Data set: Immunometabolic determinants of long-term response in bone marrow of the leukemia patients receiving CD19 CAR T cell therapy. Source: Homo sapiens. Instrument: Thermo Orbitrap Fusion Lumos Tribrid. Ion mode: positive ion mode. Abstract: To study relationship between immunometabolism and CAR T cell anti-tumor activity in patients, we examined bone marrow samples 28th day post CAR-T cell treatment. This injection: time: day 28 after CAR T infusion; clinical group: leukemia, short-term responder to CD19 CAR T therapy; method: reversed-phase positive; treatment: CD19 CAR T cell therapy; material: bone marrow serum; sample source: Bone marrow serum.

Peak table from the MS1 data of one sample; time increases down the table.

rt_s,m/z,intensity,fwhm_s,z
411,756.2033,8.4e5,2,-
412,284.2069,2.0e6,2,-
412,217.1048,9.4e5,54,-
412,628.2616,8.6e5,3,-
413,761.3826,1.9e6,3,1
413,125.9862,1.3e6,37,-
413,249.1962,9.7e5,2,-
413,211.1441,7.1e5,2,-
415,308.1761,2.7e6,2,-
415,167.0128,7.1e5,55,1
415,239.1489,7.0e5,53,-
415,652.4119,7.3e5,2,-
415,1261.6751,7.0e5,2,-
416,1401.8606,2.2e6,3,-
416,1401.5265,1.7e6,2,-
416,1261.7753,1.2e6,2,-
416,1402.1949,1.1e6,3,-
416,1401.4165,1.1e6,2,3
416,1261.5761,8.7e5,3,-
416,281.1747,9.4e5,2,-
418,139.0753,1.0e6,3,-
419,237.1484,1.4e6,3,1
419,137.9872,1.1e6,24,-
419,1037.0254,8.1e5,2,-
419,1037.4013,8.0e5,3,-
419,921.9133,8.0e5,2,-
419,1037.1504,7.9e5,3,-
420,694.9790,1.2e6,2,-
420,793.9745,1.1e6,2,-
420,794.2611,9.4e5,2,-
420,794.1180,9.1e5,3,-
420,695.1045,8.0e5,2,-
420,694.8539,7.2e5,3,-
421,301.1186,5.9e6,2,1
421,319.1290,4.9e6,2,1
421,302.1026,3.0e6,2,1
421,283.1079,2.2e6,2,-
421,128.9507,1.3e6,9,-
421,341.1108,1.0e6,2,-
421,123.0804,9.8e5,38,-
422,957.5032,2.2e6,2,1
422,479.2556,1.6e6,2,2
422,663.2676,4.3e6,3,2
422,279.0839,1.0e6,3,-
422,1325.5246,9.6e5,3,1
422,168.5413,8.5e5,3,-
422,682.2410,7.6e5,3,2
423,179.0704,1.3e6,3,-
423,148.1121,1.2e6,2,-
423,193.0859,1.2e6,3,-
423,233.1651,8.5e5,2,-
425,126.1364,9.3e5,22,-
425,206.0812,7.2e5,3,-
426,705.2435,2.0e6,3,1
426,273.1674,1.7e6,5,1
426,799.1026,9.3e5,2,-
426,709.7757,5.9e6,3,2
426,717.7596,5.6e6,3,2
426,725.2422,3.5e6,3,2
426,729.7496,2.1e6,3,2
426,720.7437,1.2e6,3,2
426,1413.5898,1.1e6,3,1
426,251.1854,1.0e6,5,-
426,707.2994,8.3e5,3,2
426,654.2626,7.7e5,3,2
426,720.7700,7.6e5,3,2
426,1418.5434,7.4e5,3,1
427,271.1725,7.4e5,25,-
427,263.2119,8.6e5,2,-
427,167.1066,7.0e5,6,-
428,113.9636,1.9e6,19,-
428,361.1395,1.3e6,2,-
428,130.0079,1.0e6,24,-
428,283.1078,1.3e6,3,-
429,645.5643,4.9e6,2,2
429,645.3134,4.4e6,2,2
429,860.0813,2.3e6,2,3
429,319.1290,2.2e6,5,1
429,302.1221,8.6e5,5,-
429,228.2324,6.8e5,2,-
430,218.2116,1.0e6,3,-
431,301.1186,4.6e6,5,-
431,302.1026,3.3e6,5,1
431,341.1108,8.0e5,4,-
434,619.7516,3.4e6,2,2
434,1238.4944,1.1e6,3,1
434,111.0202,9.3e5,52,-
435,747.0434,8.3e5,2,3
435,130.1590,7.4e5,5,-
435,144.1747,1.1e6,2,-
435,234.2066,9.3e5,2,-
436,274.1650,8.2e5,6,-
436,302.1965,7.8e5,4,-
436,139.9878,7.5e5,39,-
437,128.9507,1.2e6,21,-
437,591.3173,6.9e5,2,-
438,589.3019,7.0e5,2,-
439,302.1025,4.3e6,2,-
439,301.1185,4.0e6,2,1
439,319.1290,1.5e6,2,-
443,185.1149,2.4e6,4,-
444,803.3720,2.8e6,2,-
444,763.3047,2.0e6,2,-
444,803.2657,9.6e5,3,-
444,522.3556,7.3e5,14,-
445,763.3538,1.8e6,4,-
445,897.6492,1.7e6,2,-
447,992.2093,3.3e6,3,-
447,881.3503,3.0e6,3,-
447,891.4151,3.0e6,3,-
447,1058.9591,5.9e6,3,-
447,1134.1671,5.9e6,6,-
447,178.2904,5.8e6,5,-
447,690.8012,5.5e6,4,-
447,756.6908,4.4e6,2,-
447,1134.5269,4.2e6,4,-
447,993.7711,4.0e6,3,-
447,934.6118,3.9e6,3,-
447,1221.5656,3.5e6,2,-
447,838.2836,3.4e6,4,-
447,690.7585,3.3e6,4,-
447,1323.0270,2.7e6,3,-
447,1069.3589,2.5e6,3,-
447,755.5433,2.4e6,3,-
447,1322.9426,1.8e6,3,-
448,992.2730,5.9e6,3,2
448,756.2591,5.7e6,3,3
448,992.8992,5.6e6,4,-
448,1134.3834,4.7e6,3,-
448,1059.0260,4.6e6,4,-
448,936.6118,3.4e6,6,-
448,793.9193,3.0e6,4,-
448,936.7276,3.0e6,3,-
448,838.4424,2.8e6,3,-
448,835.1799,2.7e6,5,-
448,755.7343,2.5e6,6,-
448,1221.1023,2.4e6,3,-
448,995.3358,2.3e6,5,-
448,802.4253,2.1e6,5,-
448,721.9286,3.0e6,4,-
448,844.6020,2.6e6,3,-
449,722.0195,4.8e6,3,-
449,836.3905,2.2e6,4,-
449,794.5713,2.6e6,4,-
451,1105.9268,4.7e6,4,-
451,830.3240,4.6e6,3,-
451,1106.2603,4.3e6,3,-
451,804.9353,4.0e6,3,-
451,805.0596,3.6e6,5,-
451,603.8732,3.3e6,5,-
451,919.9243,2.9e6,4,-
451,886.3534,2.7e6,4,-
451,947.6519,2.1e6,4,-
452,948.6544,4.8e6,3,-
452,829.3206,4.1e6,4,-
452,603.7818,3.5e6,4,-
452,737.2860,3.5e6,3,-
452,603.6908,3.2e6,3,-
452,919.7815,2.7e6,2,-
452,1105.7580,2.6e6,2,3
452,1185.6876,2.5e6,3,-
452,942.8531,4.4e6,2,-
452,1096.4105,4.4e6,4,-
452,1253.1828,3.9e6,2,-
452,663.7587,3.6e6,3,-
452,974.5884,3.5e6,2,3
452,1252.8980,3.1e6,3,-
453,943.0546,5.9e6,2,-
453,1096.5362,5.8e6,3,-
453,1169.6863,5.6e6,4,-
453,1346.3561,5.1e6,3,1
453,942.9523,4.3e6,2,-
453,1047.2807,3.4e6,3,-
453,943.1549,3.4e6,4,-
453,1096.1614,3.3e6,2,2
453,943.2542,3.0e6,3,-
453,1346.2138,2.6e6,2,-
453,1252.7536,2.1e6,3,-
453,934.4946,2.0e6,2,-
453,1253.4691,1.5e6,4,-
453,1199.0712,1.5e6,3,-
454,178.2867,5.6e6,3,-
454,1096.2850,4.8e6,3,2
454,1387.9410,4.7e6,2,1
454,1214.4512,3.8e6,4,-
454,1198.6950,3.0e6,3,-
454,1177.9379,2.7e6,2,-
454,974.6988,2.6e6,3,3
454,836.2348,2.4e6,3,-
454,857.4120,2.3e6,2,-
454,1183.8117,2.0e6,3,-
454,1183.4304,1.8e6,3,-
454,1240.4614,1.6e6,3,-
454,1198.9497,1.5e6,3,-
454,1096.0326,1.2e6,4,-
454,972.2640,4.2e6,3,-
454,1205.9460,3.6e6,2,-
454,1206.3217,3.4e6,2,-
454,882.4118,2.7e6,2,-
454,1206.1962,2.7e6,3,-
454,1206.0720,2.5e6,3,-
454,972.0628,2.5e6,2,-
454,972.1630,2.0e6,2,-
454,1080.7385,1.9e6,2,-
455,464.1916,4.6e6,3,-
455,835.9690,1.4e6,4,-
456,882.3547,1.0e6,5,-
456,169.9773,1.1e6,18,-
456,130.0079,8.1e5,6,-
458,137.9873,8.3e5,14,-
458,125.9862,9.7e5,14,-
458,1134.3111,9.5e5,6,-
458,195.1380,7.5e5,8,-
458,295.1521,6.9e5,6,-
459,128.9507,1.2e6,19,-
459,934.0812,1.2e6,6,-
459,992.5885,9.3e5,4,-
459,302.2329,3.2e6,2,-
459,126.1364,8.2e5,14,-
461,186.9563,1.7e6,22,-
461,934.2580,1.4e6,6,-
461,195.1227,1.2e6,20,-
461,111.0202,1.2e6,15,-
461,167.9771,1.1e6,16,-
461,217.1048,7.0e5,8,-
461,122.0964,6.8e5,4,-
461,311.1653,7.5e5,14,-
461,278.1387,7.3e5,3,-
462,271.1725,1.4e6,17,-
462,929.0393,1.1e6,3,-
465,113.9636,1.5e6,20,-
465,546.3851,1.0e6,3,-
465,257.1932,7.2e5,10,-
466,1486.5704,3.2e6,3,-
466,333.1446,9.7e5,2,-
466,145.0352,9.4e5,14,-
467,1273.9182,4.7e6,2,-
467,1486.7382,3.4e6,2,-
467,1114.8049,3.1e6,2,-
467,1486.4048,3.1e6,2,2
467,1487.0730,2.2e6,3,-
467,1114.6775,9.7e5,3,-
467,1487.2408,2.4e6,3,-
467,318.1913,1.1e6,7,-
468,139.9878,9.5e5,15,-
469,246.2428,4.0e6,2,-
469,1262.0730,3.1e6,3,-
470,1104.6896,5.2e6,3,-
470,981.3899,4.8e6,5,3
471,1261.7843,3.2e6,3,-
471,1103.9389,3.0e6,8,-
471,803.1637,5.2e6,4,-
471,985.9450,4.4e6,5,3
472,986.0560,5.8e6,4,-
472,1093.3071,5.2e6,4,2
472,981.5013,5.2e6,5,-
472,1093.0536,4.2e6,3,-
472,971.7162,4.1e6,2,3
472,1267.9283,4.0e6,4,-
472,1267.3556,3.5e6,4,-
472,887.7536,2.8e6,4,-
473,1107.0615,5.5e6,3,-
473,1106.3111,5.3e6,3,-
473,971.8278,4.3e6,3,-
473,998.0596,3.6e6,4,-
473,1125.5713,5.9e6,3,-
473,881.6521,5.1e6,2,-
473,1122.5674,4.5e6,3,-
473,869.4483,3.8e6,3,-
473,1101.5599,3.7e6,3,-
473,986.7223,3.4e6,3,-
474,1227.0562,4.6e6,2,-
474,1226.9120,4.5e6,3,-
474,1469.0780,4.3e6,3,2
474,868.8433,3.4e6,3,-
474,1286.0774,3.4e6,3,-
474,1125.1961,3.2e6,3,2
474,1448.2364,3.1e6,2,-
474,882.3515,3.1e6,2,-
474,954.1534,3.1e6,4,-
475,299.1393,5.0e6,2,-
475,1109.8111,4.9e6,5,-
475,1091.3056,4.5e6,2,-
475,1447.9010,4.2e6,3,-
475,994.0623,3.7e6,4,-
475,1226.6246,3.6e6,4,-
475,1226.3383,3.2e6,2,-
475,1069.3713,2.7e6,3,-
475,1118.0641,5.1e6,2,2
475,1069.1859,4.8e6,2,-
475,1118.1904,4.5e6,3,-
475,1226.7668,4.0e6,3,-
475,1118.3156,3.1e6,3,-
476,1096.1862,1.5e6,4,-
476,125.9862,1.1e6,7,-
477,962.9438,1.2e6,3,-
477,269.1568,1.0e6,6,-
477,1082.9366,3.7e6,3,-
477,1237.9259,2.0e6,2,-
477,1237.3524,1.9e6,3,-
477,1091.8419,1.3e6,4,-
477,128.9507,1.1e6,6,-
478,1083.0629,3.8e6,3,-
478,1067.0551,3.3e6,3,-
478,1082.8112,3.1e6,3,2
478,1237.4987,2.3e6,3,-
478,1082.6864,2.3e6,4,2
478,1219.4908,2.3e6,3,-
478,1066.8051,2.3e6,5,2
478,1237.6417,2.1e6,3,-
478,1237.7872,1.9e6,2,-
478,1066.6765,1.7e6,3,2
478,1238.0679,1.4e6,3,-
478,1066.9306,3.8e6,3,-
478,1219.2035,2.1e6,3,-
478,1219.0622,2.0e6,3,-
478,271.1725,9.0e5,5,-
479,186.9563,1.5e6,7,-
479,111.0202,1.5e6,7,-
480,162.9981,1.4e6,7,-
480,139.9821,1.2e6,6,-
480,123.0804,1.1e6,7,-
480,139.9878,9.8e5,6,-
480,257.1931,1.7e6,7,-
481,299.1393,3.8e6,3,-
481,190.9931,1.6e6,8,-
484,315.1341,5.2e6,3,-
484,1449.5754,5.0e6,5,-
484,1081.4930,4.9e6,4,-
484,1242.0637,4.4e6,7,2
484,915.7368,3.8e6,3,-
484,1150.6598,3.4e6,6,-
484,1337.9171,5.8e6,3,-
484,1086.1795,5.7e6,5,-
484,1328.3773,5.7e6,3,-
484,1023.6467,5.6e6,5,-
484,915.6845,5.6e6,5,-
484,1078.8028,5.5e6,5,-
484,1159.2578,5.3e6,4,3
484,1438.4038,5.3e6,5,-
484,1327.9907,5.2e6,5,-
484,1086.8706,5.0e6,5,-
484,1242.6394,4.7e6,5,-
484,1438.3217,4.5e6,3,2
484,1161.7953,4.3e6,3,-
484,1449.2444,4.3e6,6,-
484,1084.1173,4.0e6,5,-
484,1072.9309,3.9e6,6,-
484,959.7197,3.9e6,3,-
484,1152.1976,3.9e6,5,-
484,1025.2310,3.4e6,3,-
484,1442.1605,3.1e6,4,-
485,1009.9337,5.7e6,3,-
485,1144.3911,5.7e6,2,-
485,1438.1512,5.6e6,3,3
485,1224.2043,5.4e6,3,-
485,1144.3246,5.3e6,6,-
485,1009.7593,5.2e6,3,1
485,909.0480,5.1e6,3,-
485,1318.0618,5.0e6,2,-
485,1428.0684,4.9e6,4,-
485,1235.7030,4.9e6,5,-
485,1016.1718,4.6e6,4,-
485,908.8900,4.5e6,3,-
485,1427.8121,4.5e6,2,-
485,908.9426,4.5e6,5,-
485,966.2745,3.9e6,6,3
485,1144.1217,3.8e6,5,-
485,1449.6617,3.6e6,3,-
485,1225.7688,3.3e6,4,-
485,1151.5963,2.9e6,6,-
485,1162.2629,2.7e6,5,-
485,1234.6980,2.2e6,5,-
485,1150.1914,2.1e6,6,-
485,1142.2560,5.6e6,5,3
485,1008.4043,5.6e6,3,-
485,1142.3886,5.5e6,5,-
485,1142.5225,5.2e6,5,-
485,952.4375,5.2e6,3,-
485,1089.1193,4.8e6,3,-
485,1328.2219,3.8e6,4,-
485,1089.2450,3.8e6,5,-
485,1338.0731,3.2e6,5,-
486,1009.8750,4.7e6,4,-
486,1438.9930,3.4e6,5,-
486,1142.7250,3.6e6,5,-
486,1072.8028,3.5e6,4,-
486,1097.1887,2.0e6,3,-
487,952.2708,5.7e6,4,-
488,1160.0006,2.6e6,5,-
488,1079.5583,4.0e6,3,-
489,966.3888,1.3e6,3,-
489,126.1365,1.1e6,78,-
490,139.0753,4.6e6,5,-
490,190.9931,1.3e6,32,-
490,169.9773,1.3e6,56,-
490,1337.7630,2.3e6,3,-
491,966.3325,1.8e6,4,-
491,162.9981,1.3e6,30,-
491,139.9822,9.8e5,23,-
